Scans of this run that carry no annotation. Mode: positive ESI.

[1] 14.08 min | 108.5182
80.9390:67 92.0486:100

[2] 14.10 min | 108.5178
98.9521:100 99.5148:55

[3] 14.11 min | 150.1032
80.9479:47 82.9441:13 90.9567:11 107.0745:19 109.0770:28 132.0424:16 134.0869:16 150.1044:100

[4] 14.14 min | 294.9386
90.9769:25 97.1027:19 127.0709:5 140.9558:5 148.9336:6 154.1667:5 158.9648:100 172.0997:8 184.8976:6 199.1150:4 199.1707:8 206.0932:5 226.9500:34 227.9544:9 241.1178:6 249.1701:6 254.1747:6 254.2853:8 254.9845:6 274.9474:5 293.1371:5 293.2126:5 293.3217:9

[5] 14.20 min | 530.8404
90.9733:13 122.9860:9 123.9397:7 132.9484:8 158.7994:7 158.9649:26 176.0000:9 184.8925:13 200.9554:8 203.9654:9 216.9213:9 222.9803:11 224.0067:9 226.0179:7 226.9527:100 227.9547:9 228.9579:7 234.8863:8 243.9500:10 247.8132:8 257.9971:7 269.8556:9 276.1472:8 294.9313:15 392.9627:7 397.8380:9 444.8033:7 529.3323:7

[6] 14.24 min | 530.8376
90.9788:20 107.9521:8 107.9688:13 128.9538:11 140.9746:9 158.9654:56 166.0987:9 175.9577:7 187.0089:8 189.0569:7 191.9005:12 197.8580:7 202.9186:7 223.9914:10 225.9273:13 226.9531:100 228.9248:9 228.9650:9 241.9086:7 272.0064:9 284.7651:7 296.9181:11 361.0901:9 362.9288:23 443.1192:11 460.7969:9 462.8684:7 508.2994:9

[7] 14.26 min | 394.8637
80.9464:8 90.9753:74 120.9855:13 141.0765:9 150.0194:8 158.9632:46 159.9618:11 168.0237:6 176.9733:6 184.8555:6 201.1068:7 217.0797:7 220.9977:10 226.0172:8 226.9214:8 226.9508:100 244.1409:7 256.9554:6 257.0443:7 300.8312:7 301.8618:10 337.1031:9 346.7891:7 352.8025:6 354.9810:6 379.3088:8 393.2112:13 393.3000:21

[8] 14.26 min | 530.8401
80.9482:7 90.9767:22 135.0002:7 158.9635:33 184.8799:5 185.8860:6 192.9052:5 204.9316:4 226.9187:7 226.9517:100 242.9182:5 250.8246:5 271.8650:6 271.9773:4 274.9330:4 306.8963:10 344.7898:5 348.9834:5 352.9105:11 362.9275:10 372.9591:5 381.7374:8 392.8624:6 455.7387:5 484.0981:5 489.7875:7 505.9757:6 528.4333:5

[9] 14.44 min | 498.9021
90.0616:8 90.9765:37 158.9661:8 172.9794:7 213.2365:7 216.9154:7 226.9517:100 227.9609:7 229.0059:8 240.2695:9 242.8377:9 243.7799:8 243.8620:7 245.8251:8 252.8749:9 254.2753:10 296.8687:7 299.0686:8 301.0015:10 320.0254:10 330.9881:11 362.9256:28 464.2035:8 478.9892:8 496.4724:10 496.5410:42 496.9702:14 497.3190:7

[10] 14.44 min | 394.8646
90.9785:81 125.0399:15 142.9994:10 158.9633:61 163.0556:13 176.9701:7 190.9796:23 195.1293:12 209.0507:9 209.9100:9 226.0863:9 226.9540:100 227.9499:27 228.8762:8 241.0798:8 255.0950:8 258.1367:15 263.0069:17 264.9092:10 283.1574:15 318.9256:9 324.7646:8 339.9121:15 364.9522:9 373.9810:10 375.0274:9 393.2490:9 393.3055:26

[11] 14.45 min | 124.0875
83.0622:1 124.0876:100

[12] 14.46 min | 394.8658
90.9756:39 132.9908:7 143.0135:4 147.0526:6 156.0576:6 158.9624:36 165.9165:7 184.8915:5 197.8992:10 226.9538:100 240.9666:6 257.8623:4 276.8117:7 282.3206:6 296.1845:5 314.0205:5 324.9969:4 326.8953:9 351.0154:5 373.9753:6 377.3348:8 392.1320:6 393.2915:16

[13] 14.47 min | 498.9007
90.9774:22 100.1119:5 158.9648:16 160.0300:5 162.9104:6 182.8957:4 216.9285:6 226.9525:100 240.2773:9 243.9349:5 248.9545:4 252.8760:4 269.8549:5 271.9996:5 288.9354:5 362.9260:17 428.9828:8 430.9174:10 431.1009:5 437.4152:4 495.5716:9 496.5049:13 496.5418:41

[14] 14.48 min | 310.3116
83.0872:17 86.0981:8 90.9774:28 107.9680:23 128.9517:6 146.0685:7 146.8958:9 158.9653:19 169.0620:5 174.9698:10 209.1216:8 226.9251:11 226.9524:13 240.8527:11 242.8373:13 243.8512:8 243.9445:8 266.2770:17 268.3033:51 269.3071:7 308.2975:8 310.3152:100

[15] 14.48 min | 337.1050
90.9771:5 95.0814:7 132.9868:7 193.1228:5 204.0611:4 226.9488:5 255.0513:3 256.2617:3 268.9865:4 279.1669:6 288.8707:2 293.2552:3 296.3311:7 297.3451:3 335.1619:4 335.1775:4 335.2277:3 337.1053:100

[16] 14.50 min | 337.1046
125.1314:3 132.9941:3 133.0902:5 142.1580:4 156.1434:5 167.9297:5 190.8987:6 207.1401:3 208.2115:3 227.9572:3 294.1372:3 294.9823:2 310.0616:4 335.2184:3 337.1056:100

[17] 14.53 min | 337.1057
80.9473:7 90.9749:4 133.9739:4 134.9916:6 167.9075:5 184.8826:5 235.0688:6 253.0482:9 289.1336:5 291.1307:9 295.2342:4 308.8952:7 335.1651:4 335.2165:13 335.2595:4 337.1037:100

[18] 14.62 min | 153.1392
111.0537:3 111.0664:4 111.0917:4 113.1135:2 114.0908:3 135.0649:4 136.0973:6 153.1401:100

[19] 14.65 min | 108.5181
79.0064:8 86.0085:5 87.0053:57 87.0681:8 88.0038:12 93.0060:5 95.0090:5 96.0095:56 97.0104:33 97.9437:5 98.0141:100 105.0136:10 106.0151:12 107.0178:12

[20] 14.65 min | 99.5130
79.0003:4 87.0056:11 88.0051:28 89.0031:5 97.0102:100 98.0079:21

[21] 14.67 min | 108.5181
76.9990:5 86.0071:15 87.0044:100 87.0861:4 88.0064:5 95.0125:13 96.0102:58 97.0085:9 98.0132:97 98.9445:5 106.0142:14 107.0171:13

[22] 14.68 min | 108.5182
77.9962:6 86.0084:6 87.0044:97 88.0060:21 95.0119:11 95.0295:6 96.0091:100 96.9335:5 97.0109:12 98.0148:44 99.9439:4 104.0182:4 104.0350:10 105.0114:7 106.0137:9

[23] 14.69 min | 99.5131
87.0048:40 88.0054:35 90.9478:15 96.0092:32 97.0098:100 97.0318:7 98.0089:13

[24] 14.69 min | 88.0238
77.9988:100 81.9984:29 86.0042:40

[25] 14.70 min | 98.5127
86.0055:5 87.0040:86 87.0297:5 88.0040:5 90.9498:9 95.9779:4 96.0096:100 97.0111:27

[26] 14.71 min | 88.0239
78.0004:96 86.0049:100

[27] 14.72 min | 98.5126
77.9988:7 87.0052:77 90.9479:5 95.0119:8 96.0100:100 97.0105:23

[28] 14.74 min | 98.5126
77.9997:14 87.0047:100 88.0045:6 90.0063:4 96.0100:81 97.0094:5

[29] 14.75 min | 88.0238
77.9986:100 86.0066:58

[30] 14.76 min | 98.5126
77.9991:7 86.0078:6 87.0050:100 90.9510:14 95.0137:4 96.0095:83 97.0113:13

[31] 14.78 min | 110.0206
77.9987:8 87.0048:100 96.0099:73 97.0100:5 98.0142:6 99.0138:26 105.0155:8 110.0216:7

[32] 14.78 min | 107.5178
86.0079:100 87.0043:9 88.0066:16 90.9485:10 94.9898:10 95.0110:22 96.0107:22 97.9499:10

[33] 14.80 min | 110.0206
77.9999:6 86.0067:4 87.0049:100 96.0097:77 98.0139:8 99.0139:27 105.0154:6 110.0208:8

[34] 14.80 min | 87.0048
77.0023:100 77.9985:42 87.0075:46

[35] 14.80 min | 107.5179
77.0001:12 80.9416:7 82.9953:6 86.0074:100 87.0075:24 88.9070:8 91.9467:10 95.0116:74 97.0025:7 98.9461:10 104.0168:11

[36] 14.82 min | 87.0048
86.0073:100 86.5080:6 87.0063:34 87.0575:5

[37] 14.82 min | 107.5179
77.0026:15 86.0074:100 87.0060:32 88.9301:4 89.9531:6 91.8835:9 94.9950:6 95.0116:40 95.0305:9 95.1210:5 96.0039:13 97.9566:7 98.0151:34 99.0096:10 105.0141:18

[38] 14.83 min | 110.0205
77.9998:9 87.0048:100 95.0127:5 96.0098:73 98.0144:9 99.0136:34 105.0149:8 108.0190:4 110.0212:13

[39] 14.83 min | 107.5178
77.0020:5 86.0069:100 87.0052:32 90.9500:6 95.0120:89 96.0082:14 97.0088:6 97.9856:8 98.0149:7 98.9531:7 104.0165:8

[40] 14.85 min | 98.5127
77.9992:5 87.0050:100 90.9483:7 95.0113:5 96.0104:97

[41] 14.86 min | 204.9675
113.9667:13 126.0626:20 131.9770:27 136.9553:13 141.9610:35 142.9672:14 146.0398:15 146.9624:24 149.0057:14 160.0187:63 160.9834:14 161.0193:17 163.9609:17 169.0267:17 172.0232:44 172.0541:15 179.0804:13 181.9510:24 182.9559:13 185.0675:20 186.9564:40 192.0413:100 192.2426:15 192.9889:14 193.0304:15 194.9821:23 201.0495:15 204.9641:23

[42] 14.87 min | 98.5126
77.9986:4 86.0079:5 87.0047:100 90.9483:8 96.0098:80

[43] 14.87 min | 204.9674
96.9399:13 96.9654:14 97.8819:16 113.9663:18 114.9742:16 120.0934:13 128.9520:31 129.0681:11 138.9969:14 141.0289:15 141.9599:18 146.9601:14 147.0448:13 151.0073:14 151.1741:18 160.0173:100 163.9400:19 172.0280:29 173.0451:13 176.0446:25 177.9050:12 178.0263:16 181.9494:11 183.0428:11 186.9590:14 187.0925:12 191.0848:12 192.0380:46

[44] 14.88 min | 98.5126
78.0003:8 86.0067:5 87.0048:93 90.9490:4 95.0130:6 96.0098:100

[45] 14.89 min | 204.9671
83.8767:13 98.9622:7 108.9717:11 136.0090:7 136.9601:8 142.9738:7 151.0147:13 155.0489:10 155.9711:12 157.0649:11 160.0150:13 163.9425:13 169.0255:29 171.0786:12 172.0259:55 173.9177:8 175.0385:10 180.0342:8 181.9632:9 182.9571:8 183.1577:8 183.2317:10 185.0628:9 186.9607:13 191.9099:8 192.0371:100 201.0740:8 204.9672:17

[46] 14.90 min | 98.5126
77.9995:6 87.0048:86 90.9483:5 96.0099:100 97.0096:4

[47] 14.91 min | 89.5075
77.9993:6 87.0047:100

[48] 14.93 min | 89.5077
77.9996:7 87.0049:100

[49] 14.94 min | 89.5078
78.0005:4 86.0081:7 87.0048:100

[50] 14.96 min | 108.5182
81.9375:5 86.0080:16 87.0050:100 90.9486:12 96.0098:59 97.0099:7 99.0136:8 99.9491:35

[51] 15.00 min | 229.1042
91.0551:8 113.9667:10 114.9707:22 115.0524:10 116.0624:11 118.9444:21 118.9759:8 119.9500:10 128.9549:12 131.0493:19 136.9508:25 142.9697:12 145.9298:18 145.9580:11 146.9580:14 158.0707:10 159.9697:19 163.9402:75 171.0444:19 175.0400:43 181.9519:100 182.9505:9 185.0652:12 186.9571:61 187.0366:23 187.0758:11 204.9663:81 213.0526:9

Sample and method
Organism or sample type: Citrus sinensis
MS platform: maXis 4G
Study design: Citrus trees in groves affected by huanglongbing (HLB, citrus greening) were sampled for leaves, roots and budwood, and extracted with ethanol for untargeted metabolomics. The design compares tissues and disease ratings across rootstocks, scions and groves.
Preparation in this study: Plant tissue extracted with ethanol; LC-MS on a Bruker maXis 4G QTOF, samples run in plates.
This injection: genotype: rootstock: 897 (Cleo x Flying Dragon Trifoliate); strain: Ruby Red; health: Non-Survivor; hlb disease rating: 1; material: Roots
Project: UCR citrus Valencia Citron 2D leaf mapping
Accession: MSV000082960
